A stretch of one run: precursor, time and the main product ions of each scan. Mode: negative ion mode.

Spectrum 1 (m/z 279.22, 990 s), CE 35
data = [(110.28, 4), (142.50, 6), (144.30, 9), (154.04, 34), (164.30, 5), (172.13, 6), (174.34, 20), (178.52, 25), (190.47, 6), (192.58, 33), (194.52, 17), (198.21, 19), (214.33, 20), (218.37, 59), (230.23, 52), (231.74, 5), (234.51, 19), (238.48, 82), (258.42, 100), (260.12, 5), (279.36, 19)]

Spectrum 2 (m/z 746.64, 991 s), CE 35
data = [(254.74, 100), (282.40, 12), (282.82, 26), (358.36, 14), (400.20, 12), (408.36, 12), (412.49, 12), (418.32, 20), (420.24, 12), (434.61, 27), (436.33, 14), (442.38, 24), (450.43, 15), (468.36, 12), (478.44, 16), (479.70, 18), (501.55, 12), (502.42, 13), (507.83, 13), (516.51, 15), (522.56, 25), (536.62, 16), (552.54, 14), (558.56, 19), (562.55, 37), (578.80, 23), (586.56, 22), (600.40, 14), (606.63, 34), (626.62, 12), (646.58, 28), (666.66, 18), (686.65, 23), (706.66, 27), (726.60, 24), (746.69, 68)]

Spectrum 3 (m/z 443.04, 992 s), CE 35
data = [(190.55, 9), (212.39, 10), (226.34, 8), (248.35, 7), (258.68, 4), (278.22, 7), (280.13, 5), (298.33, 26), (300.23, 7), (302.54, 16), (306.24, 10), (310.11, 10), (310.67, 12), (312.55, 7), (314.36, 21), (316.36, 29), (318.41, 36), (320.63, 5), (322.45, 21), (331.34, 5), (334.21, 8), (336.35, 18), (338.40, 23), (342.45, 60), (351.37, 7), (354.52, 14), (358.51, 26), (362.49, 46), (371.28, 4), (374.52, 15), (378.48, 5), (382.35, 100), (398.39, 6), (402.43, 74), (422.38, 76), (424.19, 7)]

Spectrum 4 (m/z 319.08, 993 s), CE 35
data = [(156.12, 4), (166.30, 11), (182.35, 14), (194.44, 37), (208.32, 10), (210.44, 9), (214.44, 43), (218.30, 9), (230.51, 9), (232.47, 19), (234.05, 4), (234.44, 13), (238.46, 16), (251.19, 5), (254.47, 24), (258.35, 15), (260.24, 5), (270.32, 2), (272.32, 4), (274.71, 2), (276.56, 10), (278.40, 39), (279.30, 2), (298.27, 100), (299.02, 6)]

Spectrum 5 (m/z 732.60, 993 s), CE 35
data = [(297.96, 20), (347.28, 13), (352.33, 33), (370.61, 11), (372.41, 21), (378.80, 14), (390.49, 16), (403.77, 20), (404.34, 10), (405.09, 20), (426.72, 16), (428.40, 13), (462.37, 17), (472.65, 11), (478.44, 13), (480.53, 10), (481.29, 10), (482.49, 10), (488.20, 20), (493.56, 18), (498.42, 14), (518.40, 13), (526.34, 17), (536.51, 17), (544.49, 12), (548.51, 27), (550.74, 11), (566.16, 20), (592.14, 30), (630.69, 11), (646.80, 16), (652.77, 11), (672.65, 42), (692.64, 22), (712.69, 49), (732.61, 100)]

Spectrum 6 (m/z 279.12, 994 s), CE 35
data = [(128.50, 45), (130.42, 8), (146.40, 9), (155.12, 3), (160.56, 23), (166.19, 28), (174.34, 43), (180.32, 10), (190.57, 12), (192.31, 12), (193.05, 5), (194.48, 16), (198.42, 25), (206.19, 2), (206.64, 6), (210.17, 9), (214.22, 28), (218.35, 100), (230.20, 12), (234.23, 4), (238.40, 48), (250.47, 13), (258.37, 60), (260.05, 5)]

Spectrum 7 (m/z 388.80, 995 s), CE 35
data = [(116.31, 4), (156.24, 4), (178.22, 5), (186.26, 4), (198.35, 14), (200.14, 4), (236.29, 6), (238.75, 2), (240.54, 10), (242.32, 5), (244.24, 2), (257.24, 1), (264.36, 9), (280.48, 4), (281.35, 1), (282.03, 2), (282.44, 16), (300.56, 10), (302.41, 5), (304.42, 12), (306.16, 1), (308.43, 13), (320.24, 2), (324.44, 8), (325.37, 2), (328.42, 48), (340.22, 2), (342.37, 10), (344.38, 2), (344.92, 1), (348.46, 44), (360.72, 3), (368.44, 41), (388.46, 100)]

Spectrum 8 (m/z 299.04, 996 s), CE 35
data = [(136.30, 2), (154.29, 30), (155.00, 3), (196.36, 100), (212.29, 2), (214.69, 3), (238.43, 90), (239.36, 3), (252.16, 3), (258.49, 4), (278.21, 6)]

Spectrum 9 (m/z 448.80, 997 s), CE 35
data = [(154.50, 9), (188.55, 11), (232.18, 13), (284.57, 10), (298.35, 6), (299.04, 8), (300.15, 12), (302.47, 17), (304.42, 33), (308.45, 16), (310.56, 22), (316.44, 13), (320.32, 14), (322.39, 16), (324.45, 30), (325.68, 9), (326.51, 13), (328.41, 24), (329.19, 15), (340.44, 16), (341.54, 15), (342.43, 14), (344.38, 26), (345.72, 8), (348.39, 36), (360.52, 10), (362.27, 19), (364.43, 26), (368.43, 45), (378.28, 10), (380.43, 6), (384.53, 12), (388.44, 68), (402.58, 12), (408.37, 100), (428.40, 52)]

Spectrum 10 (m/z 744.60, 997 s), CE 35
data = [(254.70, 18), (280.60, 100), (281.57, 28), (282.79, 32), (304.27, 10), (311.16, 13), (324.38, 9), (356.76, 8), (358.29, 15), (376.47, 10), (392.51, 17), (400.42, 11), (408.49, 17), (444.38, 9), (472.54, 8), (474.57, 7), (478.30, 17), (479.77, 31), (493.38, 10), (498.35, 14), (518.90, 10), (520.52, 9), (526.44, 8), (528.43, 9), (540.48, 26), (560.41, 26), (596.64, 7), (624.36, 7), (624.83, 12), (644.57, 67), (664.65, 15), (676.38, 18), (684.72, 8), (704.67, 21), (724.71, 20), (744.63, 99)]

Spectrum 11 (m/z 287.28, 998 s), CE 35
data = [(116.36, 21), (130.33, 3), (132.36, 100), (174.26, 3), (180.06, 4), (182.38, 13), (196.46, 3), (198.49, 15), (202.18, 12), (206.55, 3), (206.95, 4), (216.34, 3), (222.48, 5), (226.50, 6), (238.32, 5), (240.50, 17), (241.03, 2), (246.22, 11), (258.40, 3), (266.40, 37)]

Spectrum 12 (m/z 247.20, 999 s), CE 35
data = [(132.24, 12), (140.48, 8), (142.39, 7), (154.36, 4), (160.36, 11), (162.40, 10), (165.97, 15), (174.43, 23), (176.20, 4), (178.41, 75), (181.05, 2), (182.32, 8), (186.17, 10), (198.19, 2), (198.64, 38), (200.59, 100), (202.48, 19), (206.51, 60), (216.41, 5), (218.19, 8), (226.44, 72), (247.22, 8)]

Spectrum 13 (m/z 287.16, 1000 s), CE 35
data = [(116.32, 28), (130.25, 3), (132.37, 100), (133.08, 4), (154.20, 6), (156.07, 3), (182.25, 18), (182.62, 7), (196.46, 2), (198.12, 3), (202.41, 3), (206.45, 3), (212.37, 3), (216.42, 13), (226.51, 30), (238.27, 4), (240.66, 47), (246.57, 26), (266.44, 58)]

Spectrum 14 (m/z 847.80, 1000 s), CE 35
data = [(308.40, 21), (317.41, 21), (372.57, 7), (380.47, 29), (383.52, 24), (415.39, 14), (433.12, 12), (436.62, 26), (464.42, 12), (471.75, 14), (477.36, 86), (479.38, 10), (507.43, 14), (510.37, 33), (512.61, 26), (516.46, 10), (526.49, 14), (536.62, 12), (547.54, 48), (553.40, 48), (568.17, 36), (578.57, 14), (592.50, 19), (601.74, 14), (639.64, 12), (663.84, 29), (683.85, 21), (707.78, 31), (727.63, 14), (743.70, 10), (747.52, 33), (768.02, 24), (785.64, 29), (797.34, 100), (827.53, 14), (847.88, 12)]

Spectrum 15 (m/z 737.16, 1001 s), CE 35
data = [(316.43, 100), (324.63, 43), (338.29, 41), (360.51, 34), (366.42, 36), (392.82, 36), (398.54, 55), (400.32, 36), (404.51, 75), (408.38, 41), (410.41, 57), (426.56, 45), (434.28, 38), (438.51, 79), (444.60, 43), (446.28, 61), (462.37, 52), (472.44, 95), (492.63, 82), (496.58, 36), (508.31, 52), (512.18, 54), (530.50, 36), (532.46, 46), (552.57, 71), (570.58, 64), (572.61, 73), (576.58, 93), (590.57, 59), (592.57, 68), (596.46, 41), (616.57, 66), (636.54, 66), (656.69, 100), (676.49, 59), (696.63, 55)]

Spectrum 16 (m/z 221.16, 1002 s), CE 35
data = [(106.09, 3), (112.11, 8), (116.16, 25), (122.14, 5), (124.45, 15), (128.41, 17), (132.48, 17), (136.34, 19), (136.95, 7), (140.92, 2), (146.15, 10), (152.18, 6), (154.30, 100), (155.18, 4), (156.39, 37), (160.43, 23), (172.41, 16), (176.40, 62), (180.39, 86), (192.33, 54), (193.35, 18), (200.35, 85)]

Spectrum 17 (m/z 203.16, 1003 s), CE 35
data = [(108.46, 3), (112.19, 4), (114.28, 3), (116.17, 36), (122.52, 8), (138.14, 9), (140.33, 3), (142.26, 3), (154.29, 24), (155.04, 4), (156.48, 7), (157.05, 4), (158.28, 4), (158.88, 3), (160.37, 8), (172.47, 3), (174.36, 18), (182.34, 100), (184.36, 25)]

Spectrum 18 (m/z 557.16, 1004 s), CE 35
data = [(314.46, 25), (320.55, 19), (324.45, 38), (326.52, 19), (332.52, 47), (334.45, 18), (340.37, 37), (348.49, 16), (350.36, 25), (352.35, 25), (360.18, 17), (362.50, 16), (368.35, 29), (369.25, 20), (370.42, 27), (390.50, 36), (392.44, 70), (394.22, 25), (402.57, 17), (408.35, 23), (412.33, 48), (416.40, 56), (428.40, 27), (430.48, 30), (432.35, 40), (436.43, 65), (448.45, 36), (450.36, 40), (452.41, 19), (456.41, 47), (468.39, 21), (476.41, 100), (496.50, 82), (516.55, 55), (536.49, 64), (538.44, 19)]

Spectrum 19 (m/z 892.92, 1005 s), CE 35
data = [(302.49, 33), (332.33, 43), (336.19, 31), (343.92, 29), (350.49, 33), (356.35, 31), (366.38, 35), (372.00, 35), (384.36, 47), (406.42, 31), (432.42, 29), (434.40, 35), (458.43, 31), (468.46, 51), (470.29, 45), (504.58, 31), (528.20, 57), (538.46, 39), (541.56, 41), (550.56, 31), (568.39, 57), (573.60, 29), (608.64, 39), (668.66, 57), (670.39, 31), (688.76, 39), (692.64, 31), (712.56, 43), (728.56, 73), (732.65, 57), (752.72, 35), (754.92, 35), (832.75, 41), (852.83, 39), (872.68, 65), (892.78, 100)]

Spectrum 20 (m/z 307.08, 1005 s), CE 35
data = [(104.14, 2), (128.08, 4), (144.06, 10), (154.38, 10), (158.04, 9), (162.20, 9), (174.82, 25), (178.20, 12), (180.37, 20), (182.35, 23), (190.40, 17), (194.08, 8), (198.70, 27), (200.58, 34), (202.20, 5), (202.42, 10), (204.18, 4), (216.30, 16), (218.50, 13), (222.21, 47), (224.18, 2), (226.44, 15), (236.23, 4), (238.15, 25), (242.09, 19), (246.49, 48), (258.41, 13), (266.37, 100), (286.51, 87)]

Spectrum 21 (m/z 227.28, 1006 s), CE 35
data = [(128.38, 10), (133.86, 2), (134.32, 9), (140.57, 7), (142.30, 80), (143.16, 3), (158.59, 6), (162.36, 100), (163.15, 5), (163.96, 9), (164.42, 14), (166.34, 13), (176.56, 6), (178.40, 29), (182.40, 32), (183.15, 3), (186.44, 43), (198.35, 14), (206.02, 3), (206.49, 37), (227.36, 26)]

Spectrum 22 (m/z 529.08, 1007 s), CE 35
data = [(298.31, 30), (300.51, 27), (302.58, 24), (304.53, 42), (310.34, 28), (312.55, 46), (316.57, 55), (318.44, 24), (324.48, 62), (330.48, 24), (332.37, 32), (334.32, 26), (344.28, 31), (344.59, 69), (348.28, 22), (352.49, 23), (355.77, 25), (362.44, 38), (364.55, 55), (372.45, 26), (380.47, 39), (384.50, 38), (390.38, 26), (396.34, 24), (400.44, 32), (402.27, 49), (404.32, 49), (408.54, 43), (424.40, 32), (428.45, 63), (448.45, 43), (462.42, 29), (464.54, 28), (468.41, 74), (488.52, 100), (508.47, 69)]

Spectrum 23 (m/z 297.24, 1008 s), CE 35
data = [(112.24, 9), (128.33, 9), (144.35, 19), (146.32, 7), (152.24, 12), (162.48, 7), (180.72, 14), (190.39, 21), (194.86, 4), (196.16, 2), (208.54, 7), (212.04, 4), (216.52, 18), (228.33, 15), (232.46, 20), (234.78, 3), (236.42, 14), (248.43, 39), (256.32, 32), (256.98, 5), (276.38, 100), (297.29, 2)]

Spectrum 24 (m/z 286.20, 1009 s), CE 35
data = [(112.26, 100), (145.11, 5), (161.52, 16), (179.19, 11), (180.59, 11), (181.42, 17), (197.26, 10), (197.80, 8), (202.08, 9), (205.34, 19), (211.61, 32), (217.25, 11), (221.57, 8), (223.09, 10), (225.31, 19), (225.94, 8), (227.38, 7), (232.26, 3), (239.32, 11), (240.15, 7), (241.32, 14), (243.14, 4), (243.69, 7), (245.38, 40), (247.10, 5), (265.35, 58), (267.71, 10), (270.17, 8), (286.30, 4)]

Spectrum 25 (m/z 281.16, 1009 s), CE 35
data = [(128.47, 13), (154.29, 3), (156.24, 4), (156.74, 2), (164.33, 6), (166.04, 7), (168.64, 7), (176.52, 13), (192.45, 20), (194.38, 19), (196.33, 42), (200.16, 5), (212.46, 3), (216.27, 11), (220.43, 100), (232.29, 12), (239.85, 4), (240.36, 20), (260.42, 51)]

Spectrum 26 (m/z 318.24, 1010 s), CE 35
data = [(112.11, 8), (121.35, 14), (144.00, 4), (144.32, 36), (144.96, 16), (154.08, 6), (171.40, 15), (173.11, 8), (174.06, 11), (186.18, 5), (191.25, 5), (197.68, 22), (209.31, 16), (210.24, 16), (212.69, 12), (215.57, 29), (222.00, 7), (228.44, 26), (229.33, 14), (232.20, 9), (233.11, 21), (233.88, 6), (235.22, 21), (237.44, 21), (249.25, 14), (257.39, 31), (259.23, 5), (271.68, 28), (274.59, 11), (275.28, 16), (277.41, 25), (278.19, 5), (297.21, 100), (298.31, 14), (299.34, 6), (318.42, 96)]

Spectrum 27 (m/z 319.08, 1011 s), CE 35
data = [(154.27, 15), (170.16, 7), (174.27, 16), (182.39, 17), (186.22, 17), (192.78, 2), (194.46, 41), (202.42, 9), (204.24, 4), (210.34, 8), (214.25, 33), (218.39, 7), (225.96, 7), (230.38, 10), (232.59, 20), (234.47, 22), (238.38, 7), (254.54, 16), (258.46, 17), (270.67, 17), (276.12, 4), (276.70, 8), (278.30, 22), (298.44, 100), (299.36, 16)]

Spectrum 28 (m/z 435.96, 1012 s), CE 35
data = [(238.54, 1), (259.62, 2), (267.14, 1), (291.58, 1), (299.56, 4), (300.55, 2), (307.58, 3), (315.49, 5), (317.46, 1), (327.91, 2), (328.65, 8), (329.54, 1), (334.54, 1), (335.40, 5), (347.76, 1), (355.49, 15), (356.40, 2), (367.47, 6), (369.65, 3), (375.47, 18), (395.40, 10), (415.39, 42), (435.59, 100)]

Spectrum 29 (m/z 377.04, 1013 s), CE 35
data = [(100.31, 5), (122.04, 2), (158.32, 5), (168.35, 5), (170.43, 6), (188.62, 29), (220.27, 4), (224.51, 11), (230.28, 3), (232.49, 18), (247.86, 4), (248.53, 8), (250.40, 5), (252.39, 7), (256.39, 6), (272.21, 11), (272.73, 3), (274.31, 7), (282.75, 2), (288.33, 6), (290.24, 4), (292.36, 12), (296.39, 26), (298.27, 9), (300.35, 2), (308.64, 14), (310.30, 4), (312.37, 9), (316.42, 100), (317.16, 6), (318.52, 5), (336.39, 75), (348.63, 7), (356.39, 71), (377.40, 3)]

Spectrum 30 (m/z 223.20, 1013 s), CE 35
data = [(116.31, 25), (132.27, 6), (134.17, 3), (136.22, 7), (138.31, 22), (140.18, 6), (148.44, 6), (150.38, 13), (154.24, 32), (155.15, 5), (158.41, 36), (162.39, 23), (166.46, 6), (174.21, 5), (175.03, 3), (176.48, 17), (178.39, 21), (180.12, 13), (182.35, 100), (183.17, 3), (194.38, 23), (202.42, 71), (223.26, 11)]

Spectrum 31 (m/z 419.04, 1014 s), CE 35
data = [(171.24, 9), (199.53, 6), (216.12, 7), (230.49, 7), (232.45, 9), (234.46, 6), (244.45, 8), (254.49, 12), (266.22, 12), (272.27, 6), (274.24, 16), (285.60, 6), (294.33, 11), (295.21, 9), (298.26, 23), (310.41, 16), (312.42, 8), (314.36, 47), (315.24, 6), (316.48, 19), (318.34, 33), (328.39, 6), (330.37, 19), (332.42, 24), (334.42, 11), (338.46, 55), (340.31, 5), (350.40, 10), (354.49, 9), (358.42, 100), (374.54, 9), (376.44, 10), (378.43, 55), (379.94, 7), (398.40, 60), (400.45, 8)]

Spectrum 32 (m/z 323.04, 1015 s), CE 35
data = [(138.16, 7), (146.31, 11), (166.45, 13), (170.20, 15), (178.52, 12), (179.09, 9), (186.26, 10), (192.38, 13), (192.85, 4), (194.33, 27), (198.39, 98), (204.76, 7), (216.24, 11), (216.84, 4), (218.55, 36), (220.10, 4), (222.36, 21), (223.02, 8), (226.14, 12), (232.21, 9), (234.56, 18), (236.24, 3), (238.18, 7), (242.23, 30), (254.45, 16), (258.52, 17), (262.21, 41), (264.47, 12), (278.28, 10), (282.41, 94), (283.34, 4), (302.50, 100)]

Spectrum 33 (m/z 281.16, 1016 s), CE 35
data = [(116.49, 7), (128.39, 15), (134.55, 10), (144.36, 22), (152.52, 23), (154.56, 7), (176.64, 24), (186.23, 14), (192.36, 18), (194.23, 5), (195.07, 9), (196.49, 49), (197.37, 17), (200.28, 18), (212.56, 20), (216.33, 11), (220.49, 100), (232.35, 22), (234.90, 14), (235.82, 15), (238.02, 8), (240.39, 85), (252.02, 8), (260.23, 63), (262.28, 23)]

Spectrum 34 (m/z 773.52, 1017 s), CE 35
data = [(280.46, 12), (282.76, 12), (283.52, 12), (298.30, 12), (309.71, 46), (334.53, 15), (350.43, 7), (352.62, 10), (354.62, 10), (364.43, 24), (366.40, 12), (374.53, 32), (381.48, 10), (392.74, 29), (400.32, 44), (402.39, 20), (412.33, 17), (417.60, 22), (461.43, 34), (485.49, 7), (489.38, 24), (498.50, 22), (504.39, 7), (524.49, 22), (541.47, 7), (545.31, 7), (561.60, 44), (573.84, 44), (589.70, 10), (605.55, 7), (653.55, 29), (666.38, 10), (673.66, 10), (727.20, 29), (733.56, 20), (773.38, 100)]

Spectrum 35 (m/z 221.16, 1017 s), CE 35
data = [(108.23, 9), (116.13, 17), (132.37, 24), (136.27, 73), (152.57, 14), (154.30, 100), (158.30, 8), (159.00, 7), (161.13, 3), (172.49, 58), (173.26, 10), (174.50, 37), (176.43, 39), (178.64, 21), (180.62, 31), (192.38, 20), (200.38, 48), (221.35, 22)]

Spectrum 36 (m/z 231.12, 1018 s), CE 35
data = [(110.10, 13), (116.34, 9), (124.41, 29), (126.34, 14), (128.07, 10), (140.46, 12), (142.37, 9), (162.19, 6), (168.91, 9), (170.38, 20), (182.34, 28), (184.35, 11), (186.41, 20), (190.20, 53), (201.90, 2), (202.42, 13), (203.47, 7), (210.32, 100), (213.08, 4)]

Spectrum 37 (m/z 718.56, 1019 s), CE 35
data = [(254.57, 100), (314.53, 8), (354.96, 9), (358.11, 6), (376.37, 5), (397.51, 6), (400.49, 6), (402.38, 5), (404.50, 7), (406.55, 8), (408.54, 7), (428.14, 6), (432.70, 7), (444.36, 6), (446.38, 5), (458.34, 7), (474.30, 17), (479.96, 5), (486.66, 7), (492.61, 5), (494.21, 7), (494.66, 6), (496.55, 6), (514.65, 12), (534.59, 9), (552.27, 11), (578.50, 5), (592.48, 9), (598.32, 7), (632.50, 7), (658.62, 6), (659.50, 7), (671.95, 14), (678.75, 15), (698.91, 8), (718.49, 39)]

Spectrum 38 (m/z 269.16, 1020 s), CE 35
data = [(112.31, 12), (116.43, 21), (130.13, 3), (144.28, 8), (152.44, 7), (164.34, 67), (165.10, 10), (178.86, 10), (180.36, 14), (184.28, 19), (201.25, 4), (204.45, 26), (206.46, 7), (208.57, 19), (220.63, 11), (224.52, 9), (228.39, 75), (240.54, 12), (248.41, 100), (269.20, 4)]

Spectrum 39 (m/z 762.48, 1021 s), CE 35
data = [(153.14, 12), (253.62, 11), (254.51, 38), (255.23, 15), (256.62, 13), (280.44, 7), (282.55, 26), (364.23, 12), (368.60, 10), (379.49, 4), (389.80, 3), (390.66, 58), (391.70, 20), (392.43, 24), (404.56, 3), (408.64, 17), (409.68, 46), (410.54, 54), (416.53, 5), (417.57, 22), (418.61, 100), (419.64, 25), (420.69, 15), (434.54, 7), (436.64, 43), (437.66, 17), (439.03, 4), (451.32, 12), (458.07, 2), (548.86, 3), (561.10, 14), (652.66, 4), (674.11, 19), (675.13, 80), (716.15, 15), (762.17, 23)]

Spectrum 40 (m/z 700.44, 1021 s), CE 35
data = [(152.43, 8), (152.94, 10), (252.72, 7), (254.49, 33), (280.59, 100), (281.68, 20), (283.82, 10), (308.48, 9), (309.86, 3), (366.50, 2), (374.72, 24), (398.52, 7), (400.94, 11), (401.35, 4), (402.51, 5), (406.42, 3), (416.65, 8), (417.53, 21), (432.62, 16), (434.73, 7), (435.75, 100), (445.69, 10), (448.22, 6), (461.79, 20), (463.64, 3), (480.48, 5), (494.42, 6), (495.45, 4), (510.65, 4), (514.34, 3), (527.96, 9), (536.50, 2), (579.56, 3), (594.70, 2), (700.18, 55)]

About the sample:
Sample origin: Mus musculus
Instrument: ABI Sciex 5500 QTrap
Study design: Lipidomics of mouse embryonic lenses at E18.5 comparing Gpx4 knockout with wild type to test how GPX4 loss affects phospholipids and oxidized phospholipids. Four pooled lens samples per genotype were each acquired with three scan types.
Preparation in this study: Lens homogenized in PBS, chloroform/methanol extraction with NaCl phase separation, dried organic phase reconstituted in chloroform/methanol; reversed-phase C18 LC, negative mode on ABI Sciex 5500 QTrap (EMS with IDA, precursor scans).
Run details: time: embryonic day 18.5; method: EMS with IDA, negative mode, C18; genotype: Gpx4 knockout; material: embryonic eye lens
Title: Deficiency in glutathione peroxidase 4 (GPX4) results in abnormal lens development and newborn cataract
Repository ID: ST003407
